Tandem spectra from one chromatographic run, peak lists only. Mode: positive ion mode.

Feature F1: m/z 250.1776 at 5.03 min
strong (>30%): 250.178
medium (5-30%): 57.070 80.948 85.101 89.060 90.977 95.071 123.962 214.850
weak (<5%): 58.077 63.079 67.098

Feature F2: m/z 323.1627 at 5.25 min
strong (>30%): 323.162
medium (5-30%): 57.070 60.045 62.982 69.070 71.086 83.086 91.889 109.101 119.049 145.101 165.127 188.937 209.118 251.785 280.806 293.252 307.227

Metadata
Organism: Homo sapiens
Acquired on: Q Exactive
Preparation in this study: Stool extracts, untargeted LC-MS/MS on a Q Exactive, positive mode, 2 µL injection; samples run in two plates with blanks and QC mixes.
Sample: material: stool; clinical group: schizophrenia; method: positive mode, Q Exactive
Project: Schizophrenia and aging study
Accession: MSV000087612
